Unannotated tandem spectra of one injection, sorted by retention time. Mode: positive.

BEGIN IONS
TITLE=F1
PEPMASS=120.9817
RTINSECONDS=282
120.9794 45
111.0430 74
102.9730 61
97.0311 60
97.0154 63
91.0290 67
89.0222 68
88.0215 52
84.9582 100
79.0155 63
END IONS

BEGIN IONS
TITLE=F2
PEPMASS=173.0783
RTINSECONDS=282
173.0791 100
155.1100 29
END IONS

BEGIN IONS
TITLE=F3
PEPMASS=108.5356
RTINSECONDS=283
106.9663 8
106.0349 18
99.0150 100
87.0043 91
END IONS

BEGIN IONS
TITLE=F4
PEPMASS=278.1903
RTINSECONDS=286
251.0795 100
233.1210 100
218.1039 97
205.0986 49
204.8965 86
195.0165 37
171.1362 100
168.0658 93
END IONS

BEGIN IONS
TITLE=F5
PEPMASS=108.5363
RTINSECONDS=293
99.5339 20
98.5101 100
97.5114 23
90.9494 16
END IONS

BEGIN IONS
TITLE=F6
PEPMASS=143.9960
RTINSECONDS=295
143.9995 47
140.0315 20
125.9847 32
122.0224 31
121.9631 31
91.0290 100
END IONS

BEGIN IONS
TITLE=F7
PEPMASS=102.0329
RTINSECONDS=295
99.5313 100
95.6632 38
88.0213 88
END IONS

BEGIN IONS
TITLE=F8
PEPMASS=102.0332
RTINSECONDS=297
91.0310 51
89.0203 43
88.0222 100
82.0212 39
END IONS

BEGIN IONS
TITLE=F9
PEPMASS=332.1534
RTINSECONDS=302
292.9459 70
280.2292 41
276.9445 97
270.9170 32
261.2156 66
250.9379 100
149.0592 49
127.0784 66
105.0343 55
85.0499 68
END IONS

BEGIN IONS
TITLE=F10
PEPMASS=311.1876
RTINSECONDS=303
293.2148 71
289.0732 100
273.0085 60
267.0990 63
247.2389 73
238.1162 55
237.1205 73
209.1169 73
198.9450 71
112.0881 84
END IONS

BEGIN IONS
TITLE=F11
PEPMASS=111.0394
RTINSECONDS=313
109.0177 87
99.0111 87
97.0270 72
91.0632 17
91.0272 100
78.0010 95
END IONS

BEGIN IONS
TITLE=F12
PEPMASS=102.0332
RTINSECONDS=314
97.1231 14
97.0232 11
95.0595 25
88.0233 100
79.0155 46
END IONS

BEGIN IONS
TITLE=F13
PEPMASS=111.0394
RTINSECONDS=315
111.0403 23
109.0342 5
101.1229 7
99.0111 52
97.0277 100
96.0107 29
91.0271 31
88.0196 9
87.0034 31
END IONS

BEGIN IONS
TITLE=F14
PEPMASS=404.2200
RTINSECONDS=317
402.3250 31
387.1927 66
365.9604 31
360.9616 31
342.8691 31
331.1367 100
275.0617 35
231.2127 38
175.0156 42
156.0821 42
END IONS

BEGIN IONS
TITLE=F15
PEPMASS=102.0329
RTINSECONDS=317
99.6986 21
99.5307 100
89.6422 7
88.0234 73
END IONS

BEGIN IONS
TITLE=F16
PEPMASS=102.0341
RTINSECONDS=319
99.5320 94
97.5272 51
90.5215 47
88.0215 100
87.9973 15
END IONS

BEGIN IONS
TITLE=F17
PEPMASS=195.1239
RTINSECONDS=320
177.1248 41
167.0711 52
152.9661 58
151.0959 65
149.0611 67
146.9607 100
139.0383 67
123.0788 90
97.9891 88
95.0502 72
END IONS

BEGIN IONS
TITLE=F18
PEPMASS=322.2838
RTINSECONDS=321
322.2865 100
294.8680 12
278.1864 13
277.0139 9
257.0651 24
254.9341 28
221.1148 27
113.0944 24
112.0874 20
95.0557 41
END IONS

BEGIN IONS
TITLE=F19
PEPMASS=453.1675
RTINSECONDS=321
432.2816 60
405.1973 70
388.2086 87
320.2138 67
315.1613 60
306.9991 73
298.0477 66
120.9926 64
85.1031 80
80.9517 100
END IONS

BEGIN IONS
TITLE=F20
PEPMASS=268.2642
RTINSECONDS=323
268.2670 100
258.1595 52
244.9904 31
223.0522 35
207.0535 42
150.0495 41
140.0646 38
137.1368 49
103.0754 35
END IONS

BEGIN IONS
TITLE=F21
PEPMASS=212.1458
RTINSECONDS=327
195.1416 37
195.1215 100
194.9695 8
177.0931 28
152.0480 19
143.9901 12
99.0448 31
END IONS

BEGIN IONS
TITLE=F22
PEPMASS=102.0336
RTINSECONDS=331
98.0264 70
97.0291 67
93.0410 18
88.0225 100
79.0155 38
END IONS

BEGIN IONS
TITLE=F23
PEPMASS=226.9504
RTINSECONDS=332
211.1379 27
208.9799 93
207.1104 100
90.9788 93
END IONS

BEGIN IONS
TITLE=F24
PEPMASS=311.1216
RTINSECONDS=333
311.1239 91
309.2070 27
309.1237 30
293.2110 39
267.1345 33
258.2039 26
209.1151 28
193.1222 35
142.9386 100
125.1316 28
END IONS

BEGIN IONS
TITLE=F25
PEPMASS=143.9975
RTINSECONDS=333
143.9947 54
125.9892 27
100.0204 52
96.8901 56
92.0809 33
84.9606 100
END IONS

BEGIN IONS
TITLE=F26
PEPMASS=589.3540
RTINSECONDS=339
457.1723 16
290.1450 22
289.1779 24
289.1444 100
287.9337 18
284.1797 16
208.9715 17
194.9416 15
190.9489 16
169.1991 19
END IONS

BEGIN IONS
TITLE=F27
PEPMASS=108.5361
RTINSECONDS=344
98.5122 100
96.0077 50
87.0080 77
END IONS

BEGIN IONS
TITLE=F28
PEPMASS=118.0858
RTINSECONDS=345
118.0861 100
END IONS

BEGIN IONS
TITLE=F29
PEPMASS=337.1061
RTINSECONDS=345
337.1094 100
335.2009 27
322.0981 22
321.6916 7
317.1794 16
301.2684 33
291.1621 43
200.8532 8
151.1080 10
149.1230 24
END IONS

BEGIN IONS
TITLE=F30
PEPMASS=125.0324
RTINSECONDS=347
108.8495 14
107.9513 100
89.9360 51
END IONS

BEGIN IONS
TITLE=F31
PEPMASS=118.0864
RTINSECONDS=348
118.0860 100
75.6072 23
END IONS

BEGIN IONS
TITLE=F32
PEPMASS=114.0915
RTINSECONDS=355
114.0912 100
97.0585 29
END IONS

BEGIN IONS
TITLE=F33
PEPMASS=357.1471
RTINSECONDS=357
357.1496 100
355.1577 56
289.3534 8
288.9106 21
281.1580 13
229.1617 24
227.1259 16
213.1416 19
189.1126 14
163.0778 7
END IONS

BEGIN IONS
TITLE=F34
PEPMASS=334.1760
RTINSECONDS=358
332.1959 13
299.2427 12
261.2184 13
254.2177 25
253.2451 12
253.2133 100
247.0854 17
227.1948 12
149.0770 16
149.0611 27
END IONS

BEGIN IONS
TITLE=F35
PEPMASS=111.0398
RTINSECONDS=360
105.0158 94
97.0271 77
88.0244 100
87.0024 100
END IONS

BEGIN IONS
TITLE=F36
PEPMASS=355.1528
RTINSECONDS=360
355.1509 100
335.1789 12
331.1803 15
321.2423 17
313.1772 16
310.2186 12
253.2227 13
227.1409 17
142.9374 32
127.1499 12
END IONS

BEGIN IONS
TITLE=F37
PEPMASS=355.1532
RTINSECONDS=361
355.1520 100
353.2844 17
335.1862 14
331.1876 15
308.2994 16
307.8633 17
293.2280 13
227.1290 15
183.1005 16
142.9375 15
END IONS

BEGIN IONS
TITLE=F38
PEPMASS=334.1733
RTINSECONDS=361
319.2859 11
254.2162 15
253.2144 100
252.3030 11
221.2032 11
196.8613 13
193.8162 10
149.0550 20
81.0714 16
80.9498 14
END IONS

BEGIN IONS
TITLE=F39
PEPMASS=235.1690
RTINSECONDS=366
235.1718 100
219.2032 28
219.1738 20
219.1238 35
170.9593 26
155.0654 28
152.9463 25
101.0609 45
86.1036 12
END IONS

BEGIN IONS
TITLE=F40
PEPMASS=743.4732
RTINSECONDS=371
411.1720 41
399.1800 71
372.2447 81
357.2164 50
356.2150 65
355.2152 97
292.2859 100
276.2658 47
275.2595 97
107.0703 76
END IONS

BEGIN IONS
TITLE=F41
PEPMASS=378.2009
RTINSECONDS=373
376.3395 14
362.3793 12
347.0153 19
298.2435 18
297.2790 15
297.2405 100
261.1094 11
252.8592 13
189.1346 12
107.0732 14
END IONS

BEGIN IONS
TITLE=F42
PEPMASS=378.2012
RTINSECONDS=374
376.3387 35
359.3506 17
359.3016 27
358.2963 18
299.2532 14
298.2462 19
297.2390 100
294.3388 32
232.0780 28
80.9462 27
END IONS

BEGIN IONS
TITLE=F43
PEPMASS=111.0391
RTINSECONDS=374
108.5345 34
99.5300 28
99.5101 40
98.5132 95
97.0095 13
96.0213 35
90.5271 100
82.5206 23
END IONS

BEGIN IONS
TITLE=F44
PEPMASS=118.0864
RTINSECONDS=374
118.0862 100
114.4959 11
END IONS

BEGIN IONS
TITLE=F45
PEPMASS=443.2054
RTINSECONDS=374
443.2023 100
400.1768 8
374.2206 9
363.3129 8
358.9701 8
346.1862 11
332.8792 8
310.9228 7
146.0583 12
111.1136 7
END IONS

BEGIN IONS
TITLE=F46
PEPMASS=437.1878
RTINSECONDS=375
437.1914 19
422.2224 20
421.3040 10
421.2231 81
358.2398 11
343.2740 17
342.2703 31
341.2673 100
331.2154 12
262.1768 11
END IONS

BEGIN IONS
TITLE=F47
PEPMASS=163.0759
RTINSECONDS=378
163.0786 100
125.9825 11
106.0369 15
105.0326 50
91.0537 18
END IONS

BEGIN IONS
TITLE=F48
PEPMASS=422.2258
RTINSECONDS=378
422.2265 12
420.1664 9
420.1338 7
419.6776 8
359.2489 14
342.2702 42
341.2676 100
175.1118 8
168.0297 8
105.0709 8
END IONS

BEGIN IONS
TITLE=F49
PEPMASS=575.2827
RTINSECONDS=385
575.2839 100
566.2537 4
525.2414 4
495.3297 5
456.3307 5
455.3347 14
319.0551 4
238.0824 4
221.0807 5
205.1897 5
END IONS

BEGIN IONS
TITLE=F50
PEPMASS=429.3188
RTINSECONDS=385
429.3236 100
413.1306 28
371.1637 23
369.1581 32
302.1836 21
299.0540 21
277.8912 17
181.0486 17
167.0879 24
140.0692 17
END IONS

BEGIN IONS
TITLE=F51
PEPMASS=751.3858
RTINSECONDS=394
751.3885 100
670.9676 13
651.4653 17
649.4371 17
648.2086 18
631.4645 16
572.1434 13
481.0485 13
233.0752 15
213.2227 14
END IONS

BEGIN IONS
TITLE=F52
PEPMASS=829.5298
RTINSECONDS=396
733.6486 34
733.5654 78
732.5422 100
625.8624 35
559.7771 36
505.9490 35
449.3762 34
257.2497 34
177.1116 46
89.0803 32
END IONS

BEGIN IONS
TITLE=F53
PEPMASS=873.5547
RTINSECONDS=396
784.2941 39
778.5775 40
778.5636 51
777.5706 42
776.5665 100
760.5709 33
439.2485 34
265.1659 40
161.1240 38
133.0907 39
END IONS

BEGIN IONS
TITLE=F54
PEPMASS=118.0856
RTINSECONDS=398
118.0852 100
118.0326 12
117.0541 14
116.8456 11
END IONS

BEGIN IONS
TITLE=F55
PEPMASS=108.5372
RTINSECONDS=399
98.5133 100
98.0147 46
END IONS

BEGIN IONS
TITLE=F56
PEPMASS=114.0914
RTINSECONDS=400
114.0933 100
91.5419 62
END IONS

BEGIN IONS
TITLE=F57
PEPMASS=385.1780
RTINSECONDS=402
385.1743 100
383.1856 15
358.2361 23
357.6983 10
318.8562 10
217.1450 15
109.0737 3
END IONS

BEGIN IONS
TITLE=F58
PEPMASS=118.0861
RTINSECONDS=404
118.0865 100
81.1091 2
END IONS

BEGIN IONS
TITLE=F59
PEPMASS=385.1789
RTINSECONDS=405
385.1782 100
383.3162 19
383.1881 75
375.2405 21
367.3689 18
361.2336 19
341.2221 27
321.1855 21
303.2384 21
222.0942 20
END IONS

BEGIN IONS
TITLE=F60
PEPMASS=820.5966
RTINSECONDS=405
820.5922 100
809.9315 22
712.1420 18
385.1778 20
383.1804 22
283.1685 18
206.9647 26
177.1081 18
133.0900 26
99.1179 22
END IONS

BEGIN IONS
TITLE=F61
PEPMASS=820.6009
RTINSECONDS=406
820.5929 100
815.2526 40
804.5589 47
630.4016 42
520.1686 46
269.1528 46
205.0901 44
131.0643 39
97.1055 40
89.0672 40
END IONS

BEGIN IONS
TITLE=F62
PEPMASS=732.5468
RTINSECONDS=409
732.5378 100
713.9473 29
637.3939 28
512.8950 27
501.0607 32
383.1888 31
361.2150 35
358.7859 31
271.1853 29
136.9251 29
END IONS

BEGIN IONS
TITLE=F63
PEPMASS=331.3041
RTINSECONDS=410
313.2656 44
300.3516 27
264.8782 42
240.2684 54
211.2075 41
151.1008 37
150.9958 21
149.0638 100
149.0091 41
93.0737 67
END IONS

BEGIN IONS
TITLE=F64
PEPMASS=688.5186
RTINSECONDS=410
688.5153 100
552.1141 34
505.3102 23
367.1937 23
347.2266 23
301.9487 23
289.1542 37
177.1085 26
133.0825 46
89.0589 25
END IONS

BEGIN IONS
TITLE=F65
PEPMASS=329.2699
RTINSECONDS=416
311.2631 54
281.2011 55
249.1665 50
238.2204 49
234.1329 56
149.1317 63
149.0600 100
135.1217 55
123.1207 60
85.1122 70
END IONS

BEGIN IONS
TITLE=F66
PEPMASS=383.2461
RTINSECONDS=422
381.3343 29
367.2626 38
364.3085 47
357.8905 34
323.2555 42
302.9895 44
220.9435 36
120.9598 29
107.0692 100
83.0797 40
END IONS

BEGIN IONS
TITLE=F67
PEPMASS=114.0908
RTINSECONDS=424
114.0912 100
103.5098 53
END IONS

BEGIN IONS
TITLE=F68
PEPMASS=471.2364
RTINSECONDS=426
471.2397 100
467.0565 14
415.1454 16
255.1531 14
218.9298 15
194.9306 13
175.1014 16
142.9448 18
125.0561 16
123.1141 17
END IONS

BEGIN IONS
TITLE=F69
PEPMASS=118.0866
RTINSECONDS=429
118.0871 100
88.1167 12
END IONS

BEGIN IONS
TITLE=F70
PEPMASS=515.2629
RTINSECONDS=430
515.2638 100
480.8049 22
435.3654 40
281.1616 17
239.1588 21
234.0598 18
205.0502 21
133.0839 17
89.0606 21
86.1054 18
END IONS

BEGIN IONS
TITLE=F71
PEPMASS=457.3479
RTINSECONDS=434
457.3452 100
455.3377 32
439.8571 26
433.1952 30
420.9900 24
361.3205 25
360.9653 25
188.0726 26
133.0839 27
111.0780 28
END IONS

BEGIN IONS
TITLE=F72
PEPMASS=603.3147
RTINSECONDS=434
603.3121 100
544.1505 6
523.4274 6
523.4149 7
523.3547 8
520.3679 8
508.5233 6
483.3599 15
391.2772 5
273.1068 6
END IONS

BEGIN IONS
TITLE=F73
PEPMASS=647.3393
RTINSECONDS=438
647.3387 100
588.1357 36
574.3476 34
567.4464 55
534.1208 36
206.8960 34
177.1115 41
133.0954 47
128.9541 37
95.0692 33
END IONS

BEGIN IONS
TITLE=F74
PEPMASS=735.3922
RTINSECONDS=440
735.3933 100
635.4613 40
599.3207 24
460.8609 24
378.3184 23
306.9018 23
295.0901 26
251.1806 27
175.1673 24
173.1512 23
END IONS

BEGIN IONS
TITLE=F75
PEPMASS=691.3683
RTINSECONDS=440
691.3639 100
688.1318 30
612.0602 36
485.2792 30
434.0278 29
429.1217 24
390.0833 24
387.0269 25
244.8350 27
166.0439 24
END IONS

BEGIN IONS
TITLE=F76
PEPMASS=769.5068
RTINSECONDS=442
747.1285 51
677.4724 54
673.5359 84
672.5299 100
609.1469 52
483.3671 51
415.2548 50
241.2492 63
177.1115 52
134.0926 50
END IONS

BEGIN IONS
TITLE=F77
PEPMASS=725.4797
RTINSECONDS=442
630.5165 68
629.5063 77
628.4975 100
524.4075 56
433.0548 57
218.9180 69
178.1130 56
133.0867 82
123.0391 58
115.1180 54
END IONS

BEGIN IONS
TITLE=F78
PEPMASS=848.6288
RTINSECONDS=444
848.6255 100
718.8632 52
595.2536 48
504.3274 52
419.1240 50
299.1925 46
297.2930 56
197.2242 48
177.1194 46
133.0861 49
END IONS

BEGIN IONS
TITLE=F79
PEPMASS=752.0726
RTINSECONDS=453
752.0703 75
746.0582 65
743.0728 54
590.4473 54
336.7715 62
330.7357 54
330.2406 56
298.7446 55
269.7172 61
173.1541 100
END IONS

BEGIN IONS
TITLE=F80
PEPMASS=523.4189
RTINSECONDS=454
523.4264 89
445.4577 45
328.2044 52
281.1817 43
234.0691 38
177.1127 63
140.0693 46
133.0853 100
101.8499 41
89.0624 48
END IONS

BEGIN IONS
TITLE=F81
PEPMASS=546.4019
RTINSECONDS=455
546.4077 100
543.4650 14
526.5173 16
450.4016 14
411.2127 18
255.2674 15
254.0683 15
227.2011 14
133.0909 15
128.9542 16
END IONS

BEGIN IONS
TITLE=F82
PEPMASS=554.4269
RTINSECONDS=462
554.4193 100
538.4417 60
516.1099 56
385.2766 50
346.3085 58
226.9495 49
208.8882 52
184.8939 45
175.1356 60
133.0875 58
END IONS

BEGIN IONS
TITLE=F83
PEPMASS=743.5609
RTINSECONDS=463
647.4842 88
642.5060 57
411.2375 56
311.2173 54
301.1372 59
269.7250 100
243.1732 59
175.1302 63
173.1725 56
173.1515 69
END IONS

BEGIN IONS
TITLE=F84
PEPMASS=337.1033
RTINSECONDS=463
337.1056 100
335.2444 28
335.2080 9
306.1078 43
303.3074 39
302.2524 27
295.8823 35
260.8555 36
164.9925 25
140.0691 34
END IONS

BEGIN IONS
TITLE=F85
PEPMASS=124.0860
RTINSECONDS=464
124.0849 100
107.0834 43
91.9970 6
END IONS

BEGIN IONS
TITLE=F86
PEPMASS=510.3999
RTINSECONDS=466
510.3923 84
494.4120 100
493.4107 88
469.3876 58
308.9561 95
238.0179 65
205.1128 58
183.1140 58
144.8859 98
115.1115 68
END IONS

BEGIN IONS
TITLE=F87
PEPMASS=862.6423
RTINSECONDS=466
862.6445 100
596.6657 42
568.0715 51
427.9813 43
389.3019 43
372.2659 41
300.2135 47
133.1137 54
133.0862 40
117.0939 62
END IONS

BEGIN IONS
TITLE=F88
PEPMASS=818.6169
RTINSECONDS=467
818.6135 100
614.0430 26
426.8839 37
385.0227 25
327.2057 31
211.2401 32
195.0748 29
177.1091 42
131.0734 26
90.0605 27
END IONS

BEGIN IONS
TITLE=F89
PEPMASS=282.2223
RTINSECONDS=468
282.2214 100
256.8800 8
230.9769 8
230.1227 6
210.1271 9
179.1145 9
139.1132 9
134.0971 7
128.1066 11
125.0560 8
END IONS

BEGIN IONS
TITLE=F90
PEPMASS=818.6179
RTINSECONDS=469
818.6122 67
776.3035 56
665.3978 100
577.1951 71
457.1762 57
408.8304 71
396.8135 57
259.1695 81
174.1529 75
106.9087 56
END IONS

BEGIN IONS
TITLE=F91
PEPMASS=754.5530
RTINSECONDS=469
754.5485 55
752.5685 43
752.0691 40
751.5734 100
356.7889 47
233.1741 44
231.1978 54
173.1516 70
117.0893 54
115.1145 45
END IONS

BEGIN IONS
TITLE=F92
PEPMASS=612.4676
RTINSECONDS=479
612.4678 100
549.7251 28
449.1490 26
399.2171 25
274.2317 33
269.8970 28
195.1221 25
177.0163 31
143.1064 25
118.0931 24
END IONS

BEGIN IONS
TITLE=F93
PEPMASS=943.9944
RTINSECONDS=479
943.9937 100
940.9991 37
940.6089 32
888.1608 34
757.3951 30
724.0052 30
690.4433 38
578.8826 32
297.2108 40
253.1881 66
END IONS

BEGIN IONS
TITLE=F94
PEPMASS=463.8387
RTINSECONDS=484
455.3889 45
449.3862 73
437.0685 44
371.2421 49
302.2251 42
175.1346 49
173.1563 69
117.0864 42
115.1139 100
89.0616 50
END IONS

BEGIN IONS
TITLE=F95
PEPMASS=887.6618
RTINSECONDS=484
887.6624 30
631.7001 35
605.8298 28
349.2793 38
329.2336 28
232.1993 34
192.1705 31
173.1530 100
115.1089 48
113.0647 30
END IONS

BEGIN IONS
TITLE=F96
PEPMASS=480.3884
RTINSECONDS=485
478.8235 69
463.3974 100
435.4117 54
435.3697 69
421.1614 84
239.1507 64
218.9268 66
216.9312 73
140.0678 78
81.9329 76
END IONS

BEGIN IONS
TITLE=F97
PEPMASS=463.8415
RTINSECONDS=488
265.1972 18
251.1896 17
243.1785 22
214.1530 47
175.1356 27
174.1448 21
173.1540 100
117.0912 54
115.1139 74
81.0312 27
END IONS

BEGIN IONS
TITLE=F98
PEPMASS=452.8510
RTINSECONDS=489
411.1569 36
336.9318 35
324.8904 24
233.1750 29
231.1953 26
174.1567 26
174.1372 29
173.1560 100
118.0952 30
117.0871 47
END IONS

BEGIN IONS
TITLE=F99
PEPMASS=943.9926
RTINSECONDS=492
944.0014 100
941.5164 36
901.3127 29
716.6790 29
680.1906 33
667.1113 32
667.0137 43
560.7415 32
426.3047 29
184.8828 33
END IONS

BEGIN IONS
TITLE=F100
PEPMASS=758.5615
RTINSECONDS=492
757.0342 51
756.5267 100
755.5439 53
755.0504 27
747.6276 26
739.1993 26
661.4701 27
281.2213 34
177.1167 26
173.1532 25
END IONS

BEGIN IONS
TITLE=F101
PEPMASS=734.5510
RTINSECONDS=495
732.5297 53
731.5131 47
724.4974 47
441.1674 45
406.9037 45
148.9289 47
133.0839 100
118.0931 50
116.1140 54
115.1104 50
END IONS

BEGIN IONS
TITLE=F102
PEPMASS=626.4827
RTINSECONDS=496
626.4795 100
614.1463 19
585.0013 19
341.2440 20
306.8874 18
217.1508 19
184.8883 18
133.0815 18
130.0943 18
99.1179 18
END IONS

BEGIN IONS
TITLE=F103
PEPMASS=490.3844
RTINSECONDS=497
484.3455 24
243.1735 32
175.1382 22
175.1315 22
173.1539 91
117.0908 44
116.1139 30
115.1116 100
101.0968 24
81.0302 27
END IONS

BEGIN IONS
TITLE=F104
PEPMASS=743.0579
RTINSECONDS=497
407.3002 57
301.2302 61
270.7223 59
231.1961 70
173.1538 100
117.0907 70
115.1127 82
107.9615 66
101.0968 76
83.9788 50
END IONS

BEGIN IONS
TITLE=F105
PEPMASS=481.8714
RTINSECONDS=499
368.7899 25
349.2579 28
291.2706 21
233.1741 39
231.1997 28
203.1615 20
175.1322 32
173.1542 100
117.0905 62
115.1106 91
END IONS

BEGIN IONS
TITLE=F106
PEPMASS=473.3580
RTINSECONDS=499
471.3900 28
310.2292 32
251.1834 31
233.1767 40
204.1544 32
175.1302 28
173.1555 37
117.0913 100
115.1133 34
99.0803 31
END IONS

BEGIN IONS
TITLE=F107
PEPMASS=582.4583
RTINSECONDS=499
582.4567 100
524.6666 29
436.7524 34
265.1595 29
232.1295 29
186.8831 26
141.1700 35
133.0930 26
127.1455 31
89.0597 32
END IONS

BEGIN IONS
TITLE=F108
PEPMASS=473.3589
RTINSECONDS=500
235.1865 52
233.1952 62
233.1753 49
176.1314 47
175.1337 100
154.0004 63
118.0910 47
117.0944 97
115.1146 47
102.0988 46
END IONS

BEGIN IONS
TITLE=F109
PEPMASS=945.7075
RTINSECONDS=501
943.9977 27
407.3087 16
350.2520 16
289.2366 22
175.1348 31
174.1548 39
173.1543 100
117.0914 26
115.1122 55
101.0950 24
END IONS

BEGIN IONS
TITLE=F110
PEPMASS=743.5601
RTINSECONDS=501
606.8920 28
482.3972 32
356.7854 31
298.7516 31
231.1933 86
214.1511 29
175.1313 52
173.1529 100
117.0905 46
115.1119 47
END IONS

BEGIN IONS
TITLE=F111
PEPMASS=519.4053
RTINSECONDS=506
377.3578 42
369.2728 29
327.8212 28
269.7263 35
221.1798 32
210.8840 32
176.1420 31
174.1531 34
135.0982 37
115.1138 100
END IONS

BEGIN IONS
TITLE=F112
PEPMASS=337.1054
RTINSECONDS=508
337.1086 100
319.2791 27
308.6664 5
273.2188 37
248.8733 20
244.9127 19
218.9269 33
179.0961 31
151.0902 41
132.9900 31
END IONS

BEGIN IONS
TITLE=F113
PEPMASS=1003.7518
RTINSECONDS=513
559.9086 29
528.7724 27
347.2849 44
307.2487 25
231.1938 74
191.1630 26
174.1529 27
173.1552 100
117.0411 29
115.1138 92
END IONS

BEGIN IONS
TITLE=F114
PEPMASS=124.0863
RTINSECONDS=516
124.0868 100
80.9569 3
END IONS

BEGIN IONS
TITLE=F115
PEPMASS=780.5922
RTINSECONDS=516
644.7818 57
524.8530 61
387.8126 70
262.9015 63
235.1344 65
173.1509 57
117.0897 77
116.0796 57
115.1120 100
93.0755 64
END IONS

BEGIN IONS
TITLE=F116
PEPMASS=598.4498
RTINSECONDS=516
596.4718 63
587.9184 57
563.3901 68
371.2384 59
290.7289 57
243.9426 57
185.1370 71
175.1354 63
99.0797 100
88.9809 66
END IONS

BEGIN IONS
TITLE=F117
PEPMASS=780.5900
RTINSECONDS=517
780.5938 100
772.0879 56
292.2176 53
250.2010 52
243.1792 65
242.8508 56
233.1741 64
206.8929 56
173.1861 58
173.1504 80
END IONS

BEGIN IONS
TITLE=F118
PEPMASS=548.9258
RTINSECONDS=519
278.8795 37
270.2304 38
269.7207 56
243.1743 52
231.1965 84
214.1544 74
185.1308 43
173.1510 100
117.0920 45
115.1102 38
END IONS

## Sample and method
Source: Homo sapiens
Instrument: maXis
Material: skin swab, Armpit
Method: C18 positive ESI, maXis Q-TOF
Time: week 9
Treatment: personal products resumed
Clinical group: healthy
Title: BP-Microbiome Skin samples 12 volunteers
